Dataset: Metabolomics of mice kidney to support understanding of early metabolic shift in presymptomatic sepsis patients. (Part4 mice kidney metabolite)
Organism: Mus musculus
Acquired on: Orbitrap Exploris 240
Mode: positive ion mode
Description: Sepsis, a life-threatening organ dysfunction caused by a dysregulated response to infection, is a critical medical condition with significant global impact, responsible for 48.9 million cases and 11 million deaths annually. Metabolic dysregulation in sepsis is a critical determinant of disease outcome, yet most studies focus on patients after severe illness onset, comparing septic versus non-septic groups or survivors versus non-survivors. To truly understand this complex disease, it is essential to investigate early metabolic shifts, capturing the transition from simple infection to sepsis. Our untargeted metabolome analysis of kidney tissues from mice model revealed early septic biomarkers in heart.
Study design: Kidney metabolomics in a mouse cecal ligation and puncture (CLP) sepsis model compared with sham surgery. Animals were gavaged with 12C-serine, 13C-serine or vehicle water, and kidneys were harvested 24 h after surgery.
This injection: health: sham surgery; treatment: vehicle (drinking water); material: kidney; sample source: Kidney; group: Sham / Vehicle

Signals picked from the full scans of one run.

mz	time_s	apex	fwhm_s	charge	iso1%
308.280	575	5.2e5	4	-	-
352.306	575	4.9e5	4	-	-
494.324	575	4.7e5	4	-	-
284.331	576	7.7e5	6	1	15
936.569	576	4.0e5	9	1	61
87.077	576	2.5e5	27	-	-
477.301	576	1.5e6	9	2	56
455.288	576	9.1e5	9	2	60
724.452	576	4.5e5	4	-	-
325.199	577	2.2e6	5	1	19
285.206	577	1.5e6	3	1	14
892.542	577	6.4e5	10	1	56
330.337	577	5.7e5	4	-	-
341.172	577	2.9e5	4	-	-
848.516	578	9.1e5	9	1	53
804.490	579	1.2e6	9	1	48
375.290	579	4.1e5	4	-	-
427.267	580	2.6e6	5	1	25
422.311	580	1.1e6	5	1	24
405.285	580	8.2e5	5	1	26
395.277	580	2.5e5	3	-	-
760.464	580	1.3e6	9	1	47
593.443	580	2.6e5	18	2	69
309.204	581	2.1e6	7	1	18
217.143	581	1.5e6	4	1	11
203.128	581	1.5e6	4	1	11
716.437	581	1.2e6	9	1	44
185.117	581	9.0e5	5	-	-
231.159	581	7.3e5	4	-	-
397.305	581	3.1e5	5	-	-
672.411	582	9.6e5	10	1	39
628.385	583	7.7e5	9	1	42
318.264	583	5.4e5	7	-	-
584.359	584	5.1e5	10	1	42
444.362	585	6.2e5	3	1	26
540.332	585	3.6e5	10	1	37
372.347	585	3.5e5	3	-	-
227.201	589	2.4e5	5	-	-
214.217	591	2.5e5	4	-	-
343.332	594	7.4e5	4	1	23
412.379	597	2.4e5	4	-	-
285.242	597	3.0e5	9	-	-
590.322	598	8.4e5	5	1	39
223.064	599	3.7e5	4	-	-
167.055	599	2.8e5	4	-	-
463.131	599	2.0e6	4	1	41
371.101	599	5.9e5	4	1	28
480.157	599	5.5e5	4	1	44
445.120	599	4.9e5	4	1	32
297.082	599	4.7e5	4	-	-
526.293	601	3.0e5	4	-	-
87.077	601	2.7e5	17	-	-
485.812	601	1.5e6	3	-	-
503.822	601	9.0e5	3	-	-
294.920	601	7.3e5	3	-	-
566.322	601	7.1e5	4	1	29
163.977	601	7.1e5	3	-	-
332.251	601	2.5e5	11	-	-
402.358	602	1.9e6	5	1	26
542.322	603	1.1e6	5	1	30
272.258	603	1.3e6	5	1	19
502.293	603	9.2e5	4	1	26
353.230	603	3.4e5	9	-	-
294.240	603	3.0e5	5	-	-
228.232	609	9.8e5	5	1	15
299.258	612	7.5e5	9	1	19
313.274	612	4.8e5	11	-	-
261.242	615	5.3e5	5	-	-
568.340	616	1.4e6	5	1	29
363.172	617	7.3e5	5	1	21
385.154	617	4.1e5	5	-	-
194.115	618	4.6e5	7	-	-
283.263	619	4.2e5	134	-	-
325.235	619	3.7e5	4	-	-
326.269	619	2.9e5	10	-	-
544.340	620	7.8e5	5	1	28
370.295	620	4.5e5	9	-	-
520.340	624	1.3e6	5	1	24
570.356	624	7.1e5	5	1	34
471.236	626	3.3e5	5	-	-
364.342	626	4.0e5	5	-	-
371.101	628	6.0e5	5	1	34
163.977	628	9.4e5	3	-	-
228.232	631	3.9e5	7	-	-
732.547	631	2.4e5	6	1	33
688.521	632	3.5e5	5	1	43
488.325	634	5.8e5	5	1	25
644.495	634	4.5e5	6	1	33
515.263	634	2.6e5	5	-	-
408.368	634	4.7e5	5	1	28
600.468	635	5.5e5	6	1	29
379.238	636	4.1e5	5	1	25
496.340	636	7.1e5	5	1	27
556.442	636	6.0e5	5	-	-
250.086	636	3.0e5	5	-	-
546.356	637	1.0e6	5	1	30
194.115	638	7.3e5	6	-	-
155.107	638	4.6e5	7	-	-
303.253	639	2.5e6	5	1	15
285.242	639	2.0e6	5	1	19
172.133	639	8.6e5	6	1	10
341.209	639	5.5e5	5	1	24
320.280	639	3.5e5	4	-	-
424.364	640	3.2e5	11	-	-
452.395	642	5.8e5	5	1	33
532.352	642	5.5e5	5	1	31
705.437	643	2.8e5	6	2	80
683.424	645	3.4e5	6	2	89
661.411	646	4.7e5	6	2	83
556.442	648	6.1e5	5	1	33
496.421	649	6.2e5	5	1	33
576.378	649	2.5e5	5	-	-
639.398	650	5.7e5	6	2	80
512.416	650	6.1e5	6	1	36
617.385	651	7.1e5	6	2	72
468.390	652	4.8e5	7	1	29
595.372	652	8.9e5	6	2	68
336.326	652	3.1e5	11	-	-
573.359	655	8.9e5	6	2	66
540.447	655	3.5e5	5	1	30
87.077	655	2.5e5	17	-	-
551.345	657	8.9e5	6	2	65
399.359	657	4.5e5	5	1	22
584.438	657	2.5e5	7	1	32
529.332	659	7.8e5	7	2	66
732.548	660	3.7e5	5	1	35
368.425	660	3.3e5	68	-	-
507.319	661	6.8e5	5	2	51
540.411	661	2.6e5	6	-	-
688.521	661	5.1e5	5	1	43
253.214	662	7.6e5	5	1	16
255.232	662	4.2e5	7	-	-
485.306	662	3.3e5	6	-	-
644.495	663	7.3e5	5	1	32
600.468	665	9.3e5	5	1	34
908.552	665	3.1e5	5	1	46
496.340	665	3.0e5	5	-	-
414.270	666	3.2e5	11	-	-
556.442	667	1.1e6	5	1	32
391.284	667	2.8e6	12	1	27
864.526	668	3.5e5	6	1	60
512.416	669	1.3e6	5	1	29
413.266	669	1.1e6	13	-	-
71.086	669	2.5e5	18	-	-
468.390	671	1.3e6	5	1	25
820.500	671	4.0e5	5	1	56
275.258	671	2.0e6	5	1	19
292.285	671	3.4e5	5	-	-
659.288	671	3.3e5	7	-	-
654.332	672	1.7e6	5	1	36
424.364	672	1.3e6	5	1	31
637.306	672	2.9e5	5	1	29
380.337	673	1.0e6	5	1	20
776.474	673	4.4e5	6	1	53
319.284	673	1.0e6	5	1	20
363.311	673	6.3e5	5	1	21
336.311	674	7.4e5	5	1	20
732.447	675	3.5e5	7	1	53
688.421	677	2.8e5	6	1	58
269.248	678	3.1e5	7	-	-
746.563	685	2.6e5	9	1	41
702.537	686	4.3e5	9	1	38
658.510	688	5.7e5	8	1	43
699.268	688	3.3e5	114	-	-
614.484	690	8.1e5	9	1	33
570.458	692	1.0e6	9	1	34
526.432	694	1.0e6	9	1	33
553.408	694	5.3e5	24	-	-
522.356	696	2.8e5	7	1	36
482.405	697	8.7e5	9	1	29
683.294	698	6.8e5	116	1	17
438.379	699	6.5e5	9	1	27
371.363	699	2.9e5	5	-	-
661.312	699	2.7e5	96	-	-
255.232	700	4.1e5	7	1	20
394.353	700	2.7e5	10	1	27
339.251	700	2.6e5	5	-	-
315.253	702	4.6e5	6	1	19
746.563	702	2.5e5	7	1	34
698.264	703	9.6e5	114	-	-
393.298	704	2.6e5	11	-	-
702.536	705	3.8e5	7	1	34
371.316	705	1.1e6	12	1	25
554.176	705	9.3e5	5	1	51
371.101	705	5.2e5	5	1	29
658.510	707	5.4e5	7	-	-
614.484	709	6.4e5	8	1	36
682.290	710	2.2e6	118	-	-
660.309	710	8.7e5	112	-	-
678.338	710	4.8e5	99	-	-
430.389	711	6.9e5	6	1	27
571.461	712	2.6e5	8	1	28
526.432	714	9.1e5	8	1	29
482.405	716	7.9e5	8	1	25
300.290	719	3.5e5	6	-	-
598.453	721	2.9e5	8	1	37
554.429	725	3.2e5	9	1	32
163.977	728	1.1e6	3	-	-
502.839	728	8.0e5	5	-	-
308.900	728	4.2e5	3	-	-
149.961	728	3.0e5	2	-	-
510.400	729	3.5e5	9	1	32
278.245	731	8.4e5	6	1	20
485.811	732	1.9e6	3	-	-
503.822	732	1.1e6	3	-	-
570.458	737	2.5e5	7	1	40
526.432	739	3.0e5	7	1	37
479.371	741	3.6e5	30	1	30
87.077	742	2.5e5	39	-	-
482.405	743	2.7e5	8	1	31
598.453	743	2.6e5	8	1	33
331.284	745	1.4e6	6	1	21
313.274	745	1.3e6	6	1	20
369.240	745	3.3e5	7	1	24
289.274	745	2.9e5	7	-	-
438.379	746	3.0e5	7	-	-
427.303	747	3.0e5	10	1	26
348.275	749	2.5e5	6	-	-
628.501	763	2.6e5	13	1	38
584.473	767	3.6e5	13	1	33
540.447	769	4.6e5	7	-	-
496.421	773	4.1e5	14	1	32
282.279	775	1.2e6	7	1	20
304.261	775	2.7e5	6	-	-
452.395	776	3.6e5	13	1	29
485.811	778	2.1e6	3	-	-
503.822	778	1.5e6	3	-	-
471.796	778	6.4e5	5	-	-
294.920	778	5.5e5	3	-	-
507.794	778	3.4e5	3	-	-
691.530	780	6.2e5	5	1	42
379.263	780	4.9e5	7	1	21
388.323	780	4.7e5	7	1	29
686.577	780	3.9e5	5	1	51
362.327	781	1.6e6	7	1	19
239.237	781	1.3e6	7	1	22
374.307	781	9.1e5	7	1	23
357.280	781	3.6e5	7	-	-
71.086	781	3.0e5	8	-	-
709.540	781	2.7e5	5	-	-
393.278	781	2.5e5	8	-	-
431.210	782	2.9e5	5	-	-
257.247	782	2.8e5	6	-	-
373.311	782	2.5e5	7	-	-
496.421	802	2.7e5	11	1	27
452.395	808	2.4e5	9	1	26
485.811	821	1.0e6	3	-	-
503.822	821	4.4e5	3	-	-
294.920	821	3.3e5	3	-	-
470.812	833	2.7e6	5	-	-
163.977	833	2.5e6	3	-	-
294.920	833	1.7e6	3	-	-
331.284	833	1.3e6	3	1	25
507.794	833	9.9e5	3	-	-
313.274	833	7.5e5	3	-	-
149.961	833	6.1e5	4	-	-
540.447	834	2.7e5	7	-	-
496.421	839	3.1e5	8	1	27
452.395	842	2.4e5	9	1	31
303.289	845	2.5e5	8	-	-
163.977	854	2.4e6	3	-	-
507.793	854	8.6e5	3	-	-
149.961	854	5.1e5	3	-	-
502.839	854	5.0e5	5	-	-
308.899	854	4.7e5	3	-	-
294.920	860	3.6e5	3	-	-
670.233	862	2.6e5	45	-	-
654.259	862	6.0e5	49	-	-
649.304	865	3.7e5	38	1	29
485.811	866	1.7e6	2	-	-
163.977	866	1.3e6	3	-	-
503.822	866	1.0e6	2	-	-
294.920	866	1.0e6	3	-	-
471.796	866	4.0e5	3	-	-
149.961	866	2.9e5	3	-	-
632.277	866	2.8e5	36	1	28
312.326	881	2.7e6	16	1	23
485.811	885	6.4e5	3	-	-
412.378	891	2.8e5	9	1	31
485.812	892	1.6e6	3	-	-
503.822	892	8.8e5	3	-	-
294.920	892	6.7e5	3	-	-
471.796	892	4.1e5	6	-	-
149.961	892	2.5e5	6	-	-
507.794	892	2.5e5	3	-	-
362.298	894	4.6e5	9	2	50
628.195	895	4.9e5	8	1	57
